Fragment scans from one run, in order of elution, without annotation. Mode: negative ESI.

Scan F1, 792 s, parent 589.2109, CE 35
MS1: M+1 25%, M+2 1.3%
BEGIN PEAKS
224.1104/5.8;
239.1677/19.1;
257.1808/29.0;
331.2487/8.9;
368.1714/8.5;
386.1711/31.9;
404.2861/12.7;
443.3331/6.1;
460.2954/100.0;
472.1151/4.0;
474.3783/7.5;
491.3157/59.4;
551.2034/7.1;
552.3234/7.0;
553.1469/7.4;
554.3141/5.2;
571.2399/49.9;
572.3397/67.8
END PEAKS

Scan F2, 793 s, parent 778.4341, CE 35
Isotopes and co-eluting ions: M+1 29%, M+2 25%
BEGIN PEAKS
408.3121/5.0;
423.2136/4.8;
469.2156/5.2;
514.7599/6.1;
535.1695/6.2;
551.0510/11.5;
598.3908/4.2;
632.3395/21.8;
660.9918/4.2;
690.5186/6.7;
696.2232/5.3;
720.5016/26.0;
731.9915/23.6;
736.6133/10.8;
740.3513/7.1;
742.2717/100.0;
742.9515/10.3;
760.4738/9.8
END PEAKS

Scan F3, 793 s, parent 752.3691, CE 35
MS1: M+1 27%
BEGIN PEAKS
397.3465/3.5;
423.4709/4.1;
492.5026/2.4;
517.4844/10.2;
534.3324/100.0;
552.3834/5.4;
553.4948/2.8;
597.4326/4.3;
615.5063/4.3;
621.4180/15.7;
690.3900/4.3;
692.4914/3.5;
710.5177/29.7;
716.3694/16.2;
717.4256/13.1;
733.8359/4.9;
734.4901/67.3;
735.4586/20.5
END PEAKS

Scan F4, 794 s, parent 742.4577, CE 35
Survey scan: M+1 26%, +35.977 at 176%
BEGIN PEAKS
455.4716/5.3;
552.4374/7.0;
698.4906/100.0;
725.4911/2.2
END PEAKS

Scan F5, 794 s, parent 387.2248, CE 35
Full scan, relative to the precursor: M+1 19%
BEGIN PEAKS
127.9374/24.8;
145.1064/6.1;
145.9591/2.6;
223.1887/31.8;
258.1979/100.0;
343.3754/17.5;
350.9939/3.3;
369.3920/4.0
END PEAKS

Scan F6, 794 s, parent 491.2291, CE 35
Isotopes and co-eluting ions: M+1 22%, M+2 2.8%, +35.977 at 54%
BEGIN PEAKS
205.1036/2.3;
249.1819/3.1;
298.2598/4.7;
430.3164/3.5;
447.2535/100.0;
474.3241/3.1
END PEAKS

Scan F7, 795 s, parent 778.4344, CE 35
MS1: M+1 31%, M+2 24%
BEGIN PEAKS
322.0980/7.6;
455.4402/43.4;
523.0645/7.5;
574.5230/14.2;
601.0340/7.5;
630.5426/7.6;
631.9471/11.7;
680.0580/7.0;
689.8172/17.0;
696.3730/24.6;
698.8040/8.0;
716.4978/7.2;
720.4986/38.3;
740.2208/13.9;
742.3776/100.0;
748.5725/7.3;
760.5465/26.7;
761.5015/16.3
END PEAKS

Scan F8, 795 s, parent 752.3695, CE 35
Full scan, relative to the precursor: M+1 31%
BEGIN PEAKS
423.3221/6.1;
492.3315/4.8;
516.5482/3.4;
517.3343/12.6;
534.3840/100.0;
537.4714/4.0;
552.3568/7.1;
597.3128/7.8;
615.5545/3.8;
621.4677/15.2;
690.4953/3.6;
692.5337/4.1;
710.5188/29.6;
716.3887/18.3;
717.5193/17.8;
733.7744/5.2;
734.4301/81.5;
735.4457/22.5
END PEAKS

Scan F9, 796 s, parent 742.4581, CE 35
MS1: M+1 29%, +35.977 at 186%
BEGIN PEAKS
455.4730/5.1;
552.4560/6.4;
681.5380/2.2;
698.5273/100.0
END PEAKS

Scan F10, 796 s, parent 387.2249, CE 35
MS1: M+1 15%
BEGIN PEAKS
127.9306/23.4;
145.0933/6.7;
146.0901/2.8;
223.1626/28.8;
258.1933/100.0;
343.2508/16.6;
350.8885/4.7;
369.3680/2.9
END PEAKS

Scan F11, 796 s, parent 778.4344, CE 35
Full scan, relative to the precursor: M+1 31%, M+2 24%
BEGIN PEAKS
348.2149/17.6;
511.4453/33.5;
518.0810/35.3;
552.2786/27.0;
575.8502/27.4;
587.0041/28.5;
589.0393/52.4;
622.5736/21.0;
637.2072/35.3;
651.4827/17.5;
713.7314/17.2;
721.4855/40.9;
731.3202/29.7;
735.3698/42.6;
736.5153/21.4;
742.0079/17.4;
743.4080/100.0;
760.5124/19.8
END PEAKS

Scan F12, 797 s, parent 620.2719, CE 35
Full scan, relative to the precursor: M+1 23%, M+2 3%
BEGIN PEAKS
241.1037/2.2;
249.1723/2.3;
258.1490/11.8;
259.1535/2.7;
298.2015/2.2;
360.2822/4.6;
378.3204/14.5;
381.2290/4.2;
429.2144/2.1;
430.3661/4.3;
447.2771/74.5;
473.2216/2.1;
474.3267/2.7;
491.2675/100.0;
559.3430/2.2;
576.3466/89.6;
602.2546/12.5;
603.3963/13.2
END PEAKS

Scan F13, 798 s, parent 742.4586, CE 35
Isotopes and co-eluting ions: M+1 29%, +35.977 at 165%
BEGIN PEAKS
455.3870/6.0;
552.4479/7.8;
681.5134/2.1;
698.5065/100.0
END PEAKS

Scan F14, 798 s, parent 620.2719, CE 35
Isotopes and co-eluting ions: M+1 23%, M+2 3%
BEGIN PEAKS
241.2543/2.9;
258.2086/9.9;
259.2550/2.6;
360.2108/3.7;
378.1879/13.3;
381.2134/2.8;
430.3407/4.4;
447.2945/55.7;
448.4070/11.6;
474.2976/3.4;
475.2505/2.6;
491.2419/100.0;
492.2969/21.4;
576.3663/72.9;
577.3964/19.7;
602.3428/9.4;
603.2798/13.9;
604.3901/3.3
END PEAKS

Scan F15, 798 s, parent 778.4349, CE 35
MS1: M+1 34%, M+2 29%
BEGIN PEAKS
455.3251/51.8;
473.7100/61.0;
517.8061/18.9;
542.7906/38.4;
551.2452/46.2;
561.4748/18.2;
578.9006/27.6;
588.9720/63.3;
594.1490/23.0;
606.6636/28.6;
621.0873/20.9;
647.3047/18.3;
659.3477/23.4;
721.5650/23.3;
743.2173/100.0;
760.3188/22.0;
761.5806/93.7;
762.5142/22.0
END PEAKS

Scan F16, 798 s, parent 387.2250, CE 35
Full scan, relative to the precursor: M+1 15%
BEGIN PEAKS
128.0225/25.1;
145.0391/9.2;
146.0317/3.8;
223.1862/27.1;
258.1894/100.0;
343.3376/19.5;
350.9626/3.6;
369.3028/3.0
END PEAKS

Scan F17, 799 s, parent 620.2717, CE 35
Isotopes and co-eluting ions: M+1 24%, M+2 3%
BEGIN PEAKS
249.1717/3.7;
258.1498/11.6;
259.1790/2.4;
360.2779/4.5;
378.2191/10.3;
381.2339/2.9;
429.0401/2.8;
430.2261/4.9;
447.2865/70.9;
473.4222/2.0;
474.2093/2.1;
491.3472/100.0;
559.2997/3.4;
576.3286/75.5;
602.2890/11.2;
603.3257/10.9
END PEAKS

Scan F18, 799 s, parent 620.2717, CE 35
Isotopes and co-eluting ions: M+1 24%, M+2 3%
BEGIN PEAKS
258.1686/9.7;
259.2206/3.1;
360.1909/4.1;
378.2509/11.4;
381.2303/2.8;
429.1022/2.7;
430.3367/2.5;
447.3065/57.0;
448.3138/12.5;
474.2464/2.8;
491.2975/100.0;
492.2775/19.9;
559.3738/2.5;
576.3344/67.2;
577.3351/18.3;
602.3295/8.9;
603.3665/14.9;
604.3005/3.7
END PEAKS

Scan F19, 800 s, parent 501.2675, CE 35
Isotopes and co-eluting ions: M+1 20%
BEGIN PEAKS
466.3116/100.0;
483.3476/57.3;
484.4258/4.5
END PEAKS

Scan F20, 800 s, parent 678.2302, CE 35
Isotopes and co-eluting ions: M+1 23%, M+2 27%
BEGIN PEAKS
315.3084/7.3;
387.2433/4.8;
438.3038/6.5;
442.2556/12.2;
486.1908/54.2;
501.6643/12.0;
504.3796/50.6;
505.4330/13.1;
530.5042/7.7;
548.2847/81.9;
549.3185/24.9;
599.3887/5.8;
633.4002/76.1;
634.3412/31.0;
642.2841/100.0;
659.4428/20.2;
660.4157/20.4;
661.2617/7.1
END PEAKS

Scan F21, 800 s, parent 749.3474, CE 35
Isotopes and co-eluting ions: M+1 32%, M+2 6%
BEGIN PEAKS
256.2818/5.1;
281.1918/3.2;
295.1127/6.4;
313.2923/4.0;
405.2360/8.4;
423.3652/7.9;
435.4002/4.2;
441.3506/31.7;
453.3448/13.0;
459.3945/7.8;
471.3206/97.6;
489.2665/35.8;
555.5292/3.2;
573.4454/3.4;
701.3607/8.2;
713.4140/5.9;
719.4314/46.7;
731.4965/100.0
END PEAKS

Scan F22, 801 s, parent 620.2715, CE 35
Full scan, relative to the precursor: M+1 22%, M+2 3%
BEGIN PEAKS
241.1169/2.5;
249.2989/2.1;
258.1462/9.6;
298.1493/4.0;
360.3283/4.3;
378.2340/10.0;
381.1591/3.2;
429.1088/4.1;
430.4152/3.4;
447.3652/81.6;
474.2378/2.8;
491.3140/100.0;
559.2678/3.4;
576.3236/89.8;
602.3203/13.8;
603.3192/11.9
END PEAKS

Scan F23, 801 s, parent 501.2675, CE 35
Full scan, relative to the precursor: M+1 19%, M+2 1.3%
BEGIN PEAKS
466.3121/100.0;
483.3013/66.7;
484.2512/4.7
END PEAKS

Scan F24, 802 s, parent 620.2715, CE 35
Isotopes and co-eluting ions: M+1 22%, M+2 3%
BEGIN PEAKS
258.1656/9.5;
259.1487/4.0;
343.3203/2.9;
360.2743/2.9;
378.2138/11.6;
381.1960/4.9;
429.1601/3.4;
430.2427/3.0;
447.2850/54.7;
448.3160/14.2;
474.2394/3.3;
491.2503/100.0;
492.3508/22.6;
576.3253/74.4;
577.3806/18.9;
602.3275/8.8;
603.3687/16.3;
604.4332/3.5
END PEAKS

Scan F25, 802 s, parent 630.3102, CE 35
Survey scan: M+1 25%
BEGIN PEAKS
466.3152/16.2;
484.3092/5.1;
594.3793/12.0;
612.3284/100.0
END PEAKS

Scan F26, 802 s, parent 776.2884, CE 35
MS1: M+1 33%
BEGIN PEAKS
445.3232/13.9;
448.4278/11.3;
457.4383/19.4;
524.5305/11.4;
526.0048/16.3;
527.7688/14.6;
584.3183/20.7;
586.0703/17.0;
614.2440/16.8;
647.4304/11.7;
686.1806/21.2;
696.6044/21.0;
727.3858/21.6;
731.5252/23.8;
732.4653/29.1;
740.3534/43.8;
757.4614/65.3;
758.3594/100.0
END PEAKS

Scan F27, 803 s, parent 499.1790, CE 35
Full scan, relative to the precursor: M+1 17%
BEGIN PEAKS
224.1407/22.7;
238.1017/11.8;
239.1712/4.3;
242.1196/8.7;
255.1819/9.2;
256.2345/5.4;
335.1360/3.3;
348.2588/4.1;
349.1847/5.1;
352.1581/5.2;
353.2009/4.2;
366.2651/5.3;
367.1766/8.9;
384.2195/6.8;
463.2157/7.7;
464.2319/4.5;
481.2324/100.0;
482.2442/16.7
END PEAKS

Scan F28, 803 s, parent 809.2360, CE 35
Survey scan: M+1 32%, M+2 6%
BEGIN PEAKS
384.2064/7.8;
495.3094/3.4;
513.2777/14.3;
681.3928/5.3;
693.3969/7.2;
711.3376/100.0
END PEAKS

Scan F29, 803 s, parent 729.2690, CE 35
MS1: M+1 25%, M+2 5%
BEGIN PEAKS
238.1597/2.6;
255.2081/2.5;
384.1917/3.1;
423.2586/6.8;
441.2787/6.1;
485.3486/16.2;
569.5458/4.1;
570.4051/7.7;
613.5612/26.3;
614.3674/100.0;
623.4073/2.0;
667.3100/6.7;
685.2908/7.5;
711.2829/45.0
END PEAKS

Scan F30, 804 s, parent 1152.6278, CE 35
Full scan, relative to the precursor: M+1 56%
BEGIN PEAKS
363.3571/6.1;
394.3814/7.6;
491.4749/13.9;
522.2898/6.0;
523.4069/8.0;
540.2485/8.8;
611.3923/17.5;
628.4587/27.5;
659.4596/7.5;
677.5256/27.1;
796.5450/15.5;
805.4041/26.1;
918.5968/6.9;
997.5873/9.0;
1015.6409/18.7;
1023.6147/11.7;
1024.5787/7.5;
1134.5604/100.0
END PEAKS

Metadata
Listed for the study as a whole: food metagenome, blank sample
MS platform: LTQ-FT (Thermo Fisher Scientific)
Run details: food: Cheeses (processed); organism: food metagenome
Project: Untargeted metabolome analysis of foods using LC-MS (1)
